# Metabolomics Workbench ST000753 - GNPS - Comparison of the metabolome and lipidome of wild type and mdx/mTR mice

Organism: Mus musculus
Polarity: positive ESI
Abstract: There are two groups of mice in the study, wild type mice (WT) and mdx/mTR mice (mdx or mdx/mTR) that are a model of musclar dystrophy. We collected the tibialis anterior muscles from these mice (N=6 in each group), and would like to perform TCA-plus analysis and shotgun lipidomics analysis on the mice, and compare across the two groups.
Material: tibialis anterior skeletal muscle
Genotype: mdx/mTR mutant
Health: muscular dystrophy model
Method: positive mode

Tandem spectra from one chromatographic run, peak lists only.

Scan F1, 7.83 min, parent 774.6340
m/z:
184.0724 633.5803 774.6265
Rel. Int.:
1422 3665 10000

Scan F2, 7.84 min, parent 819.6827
m/z:
184.0722 185.0747 604.6072 612.6085 622.6107 622.6430 634.5601 634.5966 636.6271 640.6224 678.5555 760.5863 760.6199 761.5841 802.6455 802.6788 817.0300 819.6840
Rel. Int.:
629 67 110 76 191 83 70 81 438 556 87 172 880 1946 97 491 64 10000

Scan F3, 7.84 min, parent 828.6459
m/z:
184.0736 197.0803 203.1769 623.5020 630.6065 645.4823 648.6302 666.6328 769.4766 785.5367 793.6077 793.6464 810.6385 810.6721 811.6350 811.6840 825.9104 828.6409
Rel. Int.:
1099 753 125 108 175 2272 466 463 3222 503 1066 603 137 367 595 523 145 10000

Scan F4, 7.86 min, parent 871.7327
m/z:
184.0719 301.1399 302.1434 591.5020 592.4982 593.4997 813.6835
Rel. Int.:
1259 961 625 318 1138 1340 10000

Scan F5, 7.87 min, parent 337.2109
m/z:
59.0629 279.0930 337.2129
Rel. Int.:
10000 575 6465

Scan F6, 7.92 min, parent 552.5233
m/z:
71.0890 239.2330 240.2383 252.2725 264.2651 268.2998 282.2834 284.2948 286.3111 516.5071 534.5220 534.5551 535.4977 535.5296 535.5523 550.7512
Rel. Int.:
769 829 871 730 4341 8499 705 2448 1160 1028 3837 10000 945 1680 1975 1258

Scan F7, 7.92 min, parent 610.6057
m/z:
59.0638 263.2348 281.0616 311.2644 313.2701 326.3042 337.2722 337.2894 354.3346 354.3561 355.0682 561.5295 575.4932 575.5303 577.5140 593.5338 593.5746 610.5967
Rel. Int.:
2389 2198 1894 3720 8734 6470 3930 2173 10000 1700 1986 1962 9497 6990 3255 2568 2908 3773

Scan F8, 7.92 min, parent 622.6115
m/z:
109.1044 264.2700 265.2734 339.2909 340.2796 340.2937 344.2826 569.5620 586.5881 587.5544 587.5696 604.5347 604.5915 604.6291 605.4913 605.5653 605.6077 605.6391
Rel. Int.:
625 1782 2030 734 736 920 740 1427 966 1450 1208 7319 10000 841 1227 491 8659 1718

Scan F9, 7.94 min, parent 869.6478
m/z:
59.0635 184.0727 185.0768 301.1432 591.4917 641.5739 684.5978 750.5859 782.5347 782.5680 782.5959 784.5547 809.5464 809.6477 809.6985 810.6106 811.5775 811.6111
Rel. Int.:
823 2268 939 2434 6243 795 2016 1375 790 2669 1993 1054 1428 8506 956 1518 3472 10000

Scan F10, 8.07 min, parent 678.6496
m/z:
59.0628 263.2356 379.2844 381.3003 407.3156 573.4880 601.5193 643.5337 661.5391 678.6457
Rel. Int.:
371 813 5068 10000 9103 9284 3275 310 2157 2004

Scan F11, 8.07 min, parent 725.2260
m/z:
59.0628 413.2662 497.2810 552.3182 553.3289 608.3798 608.4105 609.4045 643.5256 664.4574 665.4632 666.4718 667.5171 725.2330
Rel. Int.:
652 682 572 417 720 438 438 1876 10000 1577 5474 611 1274 7559

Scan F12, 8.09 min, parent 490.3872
m/z:
88.1109 100.1119 391.2756 455.2257 490.3813
Rel. Int.:
224 5508 2832 509 10000

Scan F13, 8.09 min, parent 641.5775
m/z:
338.2807 339.2805 340.2911 341.2934 342.3070 343.3222 344.3162 368.2834 370.3007 382.3085 396.3170 521.4589 522.4574 604.5331 606.5452 624.5525 624.5697 641.5716
Rel. Int.:
474 1088 1172 1348 1232 445 508 355 327 391 353 338 858 564 8125 515 803 10000

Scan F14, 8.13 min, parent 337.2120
m/z:
59.0627 337.2115
Rel. Int.:
10000 6338

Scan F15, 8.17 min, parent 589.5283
m/z:
59.0630 557.5366 571.5238 589.5201
Rel. Int.:
449 57 57 10000

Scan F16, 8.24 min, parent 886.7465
m/z:
59.0624 630.6005 630.6238 645.5120 648.6292 648.6571 701.5508 769.4647 804.5245 810.6780 810.7078 826.5847 826.6728 828.5213 828.5746 828.6137 868.6904 886.7413
Rel. Int.:
163 69 92 58 148 94 97 64 65 414 102 53 145 66 149 66 61 10000

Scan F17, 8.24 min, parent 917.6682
m/z:
184.0765 649.5129 734.5589 771.5195 776.5556 811.6796 822.4833 830.5813 832.5606 835.6506 835.7004 835.7328 857.4548 857.5995 857.6872 881.5914 900.7285 917.6634
Rel. Int.:
185 96 102 78 131 188 351 163 225 513 177 82 110 110 83 84 85 10000

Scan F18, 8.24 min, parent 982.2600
m/z:
223.0549 266.9991 281.0475 297.0771 341.0136 355.0665 371.1021 429.0881 445.1201 447.0995 503.1057 519.1241 519.1519 828.5447 837.6724 922.4531 979.1604 982.2562
Rel. Int.:
106 109 257 186 310 1254 1604 751 925 57 85 78 181 62 78 82 51 10000

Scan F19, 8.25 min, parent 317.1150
m/z:
256.9610 317.1117
Rel. Int.:
2993 10000

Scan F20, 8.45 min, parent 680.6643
m/z:
59.0627 263.2351 381.3001 383.3155 407.3159 409.3316 495.2665 551.3300 575.5035 603.5356 607.3929 663.4539
Rel. Int.:
419 611 3540 5650 7708 3489 1284 1543 10000 402 2165 7209

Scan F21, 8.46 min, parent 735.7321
m/z:
88.1133 184.0726 185.0750 264.2689 612.6061 630.6169 648.6306 735.7341
Rel. Int.:
2837 1032 226 284 167 2140 1049 10000

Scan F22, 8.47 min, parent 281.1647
m/z:
121.0292 122.0318 149.0223 150.0265 151.0276 205.0843 206.0888 207.0890 281.1669
Rel. Int.:
340 393 5942 8853 10000 322 1044 2139 3071

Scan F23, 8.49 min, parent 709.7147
m/z:
59.0626 88.1123 408.3158 409.3183 410.3286 411.3320 411.3581 412.3371 437.3451 575.5068 602.5153 603.5271 604.5217 604.6038 622.5973 660.6362 692.5996 707.3328
Rel. Int.:
2200 10000 2126 3631 8168 5147 1897 3085 1956 2944 2151 1682 6114 4022 1750 2102 2460 2797

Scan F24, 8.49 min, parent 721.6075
m/z:
59.0627 184.0692 580.5393 630.6108 648.6235 719.3033 719.3359 721.6034
Rel. Int.:
2626 88 395 241 111 94 87 10000

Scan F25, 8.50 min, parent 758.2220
m/z:
147.0645 184.0722 207.0303 221.0837 266.9998 281.0496 295.1019 326.9622 341.0167 355.0688 415.0338 429.0876 475.0081 503.1069 741.1942 755.8065 758.2204
Rel. Int.:
154 586 141 317 70 1581 88 126 847 604 529 992 56 1389 86 82 10000

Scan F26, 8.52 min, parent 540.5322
m/z:
133.0860 217.1956 235.1993 235.2113 253.2085 256.2624 283.2720 284.2838 284.2997 311.2937 415.2627 491.4669 505.4824 505.5280 523.4146 523.4243 523.5127 540.5369
Rel. Int.:
110 94 220 244 215 1014 268 255 269 795 130 106 358 251 73 182 1648 10000

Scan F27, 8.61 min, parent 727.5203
m/z:
59.0631 197.0769 449.3546 449.3728 667.4537 685.4440 686.4350 686.5104 710.4858
Rel. Int.:
541 487 315 547 513 909 10000 468 317

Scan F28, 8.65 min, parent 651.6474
m/z:
59.0631 261.1328 264.2660 266.2833 284.2936 303.2974 595.3152 595.3428 615.6455 616.5666 616.5959 619.6110 633.5947 633.6407 633.6921 634.5667 634.5955 651.6445
Rel. Int.:
381 514 569 233 268 249 233 233 552 316 237 316 160 4138 160 240 961 10000

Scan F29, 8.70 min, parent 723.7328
m/z:
59.0631 88.1128 422.3412 424.3453 425.3552 439.1996 495.2694 551.3340 604.5303 607.3895 608.5649 618.6241 636.6263 663.4521 664.4518 706.4987 723.7287
Rel. Int.:
761 1256 335 671 486 329 1091 1288 713 2427 331 751 364 10000 346 1356 7161

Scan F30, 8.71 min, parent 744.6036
m/z:
149.1315 163.1475 184.0733 191.1804 197.0803 203.1780 231.1022 237.1131 251.1301 263.1335 271.2439 509.3633 531.4955 573.4850 603.5345 645.4903 709.5532 727.5645
Rel. Int.:
493 529 712 474 9081 458 509 691 408 527 448 536 492 1120 3613 666 1435 10000

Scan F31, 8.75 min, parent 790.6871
m/z:
88.1125 184.0723 185.0757 186.0772 605.5507 649.5145 649.6277 732.5537
Rel. Int.:
1906 4389 492 331 4540 10000 460 1547

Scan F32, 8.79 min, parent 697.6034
m/z:
59.0625 88.1160 511.2733 582.5308 582.5562 630.6240 648.6081 680.6255 697.6019
Rel. Int.:
839 112 90 185 1030 200 203 234 10000

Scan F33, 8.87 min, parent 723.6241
m/z:
59.0626 74.0964 495.2639 551.3222 551.3623 607.3931 632.6370 650.6341 650.6586 663.4536 688.6968 706.5016 706.6639 723.6239
Rel. Int.:
1816 426 1090 1313 290 1837 3594 877 472 9638 555 3138 328 10000

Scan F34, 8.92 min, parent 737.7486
m/z:
88.1129 264.2672 432.2840 436.3413 437.3613 438.3575 439.3653 579.5284 603.5196 604.5252 604.5505 614.6162 632.6330 650.6409 702.5833 720.5248 720.6021 737.7433
Rel. Int.:
1735 266 245 323 260 403 438 366 259 271 230 248 1270 638 714 392 276 10000

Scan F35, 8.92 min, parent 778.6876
m/z:
88.1118 184.0742 221.0466 237.0434 387.2873 461.2893 473.3233 473.3429 549.4821 575.4949 637.5331 720.5433 725.6078 743.6187 761.6367
Rel. Int.:
1253 771 1831 346 736 493 1875 925 318 768 568 447 590 10000 1644

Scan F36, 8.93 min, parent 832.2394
m/z:
147.0648 184.0723 207.0309 221.0837 266.9984 281.0502 295.1036 341.0180 355.0694 400.9825 415.0347 429.0872 503.1094 577.1240 815.2135 832.2392
Rel. Int.:
67 176 90 374 126 750 99 254 2217 79 253 412 435 165 107 10000

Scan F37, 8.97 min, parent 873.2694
m/z:
59.0628 184.0721 185.0739 573.4919 575.5074 576.5014 599.5155 602.5161 688.6168 688.6426 786.6036 813.5002 815.6987 855.7294 855.7684 856.6957 856.7201 873.2678
Rel. Int.:
416 1044 142 79 180 115 58 98 101 87 175 68 159 116 186 70 120 10000

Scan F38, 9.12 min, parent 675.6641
m/z:
360.3523 640.6283 675.6656
Rel. Int.:
1781 10000 1196

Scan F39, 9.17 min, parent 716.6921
m/z:
59.0626 438.3670 460.3570 575.5043 600.5133 639.6149 680.5950 680.6219 699.5963 716.6913
Rel. Int.:
1747 75 73 161 102 57 60 61 516 10000

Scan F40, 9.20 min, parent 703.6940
m/z:
184.0736 587.5491 591.4774 640.6298 643.5095 653.6332 685.5720 685.6219 685.6692 685.6940 701.4411 701.4664 703.6938
Rel. Int.:
1122 69 69 233 72 54 74 111 164 56 56 94 10000

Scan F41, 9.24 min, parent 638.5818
m/z:
313.2757 314.2804 339.2914 340.3082 341.3142 368.3263 509.1947 565.2429 571.5674 589.5779 603.5388 603.5759 603.6110 620.6074 620.6451 621.3096 621.5769 621.6190
Rel. Int.:
932 1212 2477 703 776 839 2528 1119 1259 1374 3247 909 1170 4019 2289 8782 1648 10000

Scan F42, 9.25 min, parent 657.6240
m/z:
359.3474 440.3884 592.3773 639.6227 640.5067 657.6168
Rel. Int.:
1385 620 441 10000 344 3650

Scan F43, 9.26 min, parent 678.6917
m/z:
264.2682 361.3557 362.3586 641.6330 642.6332 643.6368 660.6629 661.6535
Rel. Int.:
527 459 558 504 664 10000 2312 405

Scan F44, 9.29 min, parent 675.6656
m/z:
360.3520 640.6278 675.6655
Rel. Int.:
1549 10000 1226

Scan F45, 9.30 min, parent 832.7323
m/z:
88.1126 184.0723 355.0669 533.4154 535.4376 547.4734 573.4850 575.4996 601.5183 603.5383 649.5139 773.5079 815.6657 815.6913
Rel. Int.:
875 4090 536 403 316 608 2035 3370 10000 913 1021 1420 627 438

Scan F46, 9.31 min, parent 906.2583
m/z:
147.0667 207.0321 221.0828 266.9974 281.0523 295.1031 341.0187 355.0696 369.1241 415.0365 429.0877 489.0539 503.1094 577.1271 651.1433 889.2380 906.2597
Rel. Int.:
51 71 272 62 313 131 366 1027 57 88 1609 53 136 57 56 89 10000

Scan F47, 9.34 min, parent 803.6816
m/z:
59.0623 184.0732 413.2646 743.6327 803.6782
Rel. Int.:
406 221 5127 303 10000

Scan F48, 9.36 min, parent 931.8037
m/z:
59.0621 601.5178 602.5181 603.5339 604.5400 614.5183 631.4904 632.4963 634.5258 873.7173 895.7475 896.7764 914.7220 914.7597 928.8374 931.7969
Rel. Int.:
161 62 124 159 155 130 159 352 99 293 87 1185 61 73 51 10000

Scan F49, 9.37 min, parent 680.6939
m/z:
439.1992 495.2627 551.3263 607.3907 662.6783 663.4531 680.6948
Rel. Int.:
346 1511 1968 2844 332 10000 491

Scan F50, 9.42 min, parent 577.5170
m/z:
135.1141 149.1306 163.1460 177.1643 197.0805 203.1799 217.1955 231.0990 237.1106 481.3306 495.3502 545.4004 559.4122 577.5167
Rel. Int.:
267 389 233 312 7526 268 285 281 621 244 478 696 689 10000

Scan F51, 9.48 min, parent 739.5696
m/z:
438.3683 439.3781 440.3815 465.3976 466.3966 467.4082 468.4128 493.4253 494.4250 496.4472 521.4550 522.4619 524.4731 549.4841 550.4890 578.5225 606.5536 739.5632
Rel. Int.:
1024 3502 5158 3653 7321 1586 2983 1777 4057 1185 2495 6433 1274 1680 5173 4240 1217 10000

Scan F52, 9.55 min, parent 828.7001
m/z:
211.0960 337.2730 531.4405 533.4557 547.4709 555.4398 557.4543 571.4708 573.4862 585.4873 587.5041 597.4891 599.4999 613.5714 645.4828 769.4802 811.6783 828.7038
Rel. Int.:
695 99 775 601 103 131 630 249 1345 108 128 220 237 112 435 512 657 10000

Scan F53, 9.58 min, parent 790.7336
m/z:
263.2346 491.4087 493.4239 495.4373 517.4242 519.4396 521.4547 545.4555 547.4706 549.4860 573.4861 575.5021 601.5173 603.5334 755.6536 773.6653 788.1631
Rel. Int.:
564 6546 10000 700 2097 8534 977 2823 2936 1005 7115 2801 6218 878 373 2363 421

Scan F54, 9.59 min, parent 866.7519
m/z:
259.2048 311.2563 337.2732 519.4371 545.4557 547.4689 567.4386 569.4559 571.4710 573.4859 595.4713 597.4838 599.5019 601.5169 623.5013 649.5131 831.6829 849.6956
Rel. Int.:
521 580 955 1029 1969 2265 2989 9309 3955 7911 7125 1416 4864 4582 719 454 1209 10000

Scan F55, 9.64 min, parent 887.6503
m/z:
88.1132 89.0722 89.1164 184.0741 574.4879 575.5027 576.5057 599.5044 600.5168 601.5183 602.5228 786.6077 821.6409 821.6707 829.5471 852.7251 870.7173 887.6592
Rel. Int.:
1034 79 127 56 98 133 230 55 168 140 392 57 62 95 83 51 238 10000

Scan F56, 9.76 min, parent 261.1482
m/z:
98.9746 99.9779 140.0038 141.0031 158.9980 159.0292 159.9956 200.9725 201.0470 201.0690
Rel. Int.:
10000 1032 1628 1634 1053 4336 653 1463 1950 3657

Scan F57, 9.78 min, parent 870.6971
m/z:
570.4572 571.4672 572.4744 573.4822 574.4894 575.4940 576.5070 577.5052 596.4746 597.4844 598.4908 599.4957 600.5052 601.5095 602.5200 603.5211 835.7069 853.7189
Rel. Int.:
821 2585 4904 8356 5147 5625 521 589 447 1896 4664 6860 1051 1765 612 833 1255 10000

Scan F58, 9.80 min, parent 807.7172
m/z:
59.0644 184.0734 185.0777 553.4791 805.0059 807.7089
Rel. Int.:
295 5586 794 269 323 10000

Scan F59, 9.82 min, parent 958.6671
m/z:
663.4728 873.7000 876.7060 900.7088 941.7524 958.6690
Rel. Int.:
232 2229 254 5225 171 10000

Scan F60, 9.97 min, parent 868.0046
m/z:
88.1134 197.0885 199.0849 311.2288 523.4692 551.4914 563.7983 564.7924 593.5037 595.4508 595.4756 597.4853 612.8815 623.5007 809.5911 832.8638 849.7651 851.6984
Rel. Int.:
849 552 832 694 10000 554 2615 561 766 768 960 769 779 3239 671 681 1720 918
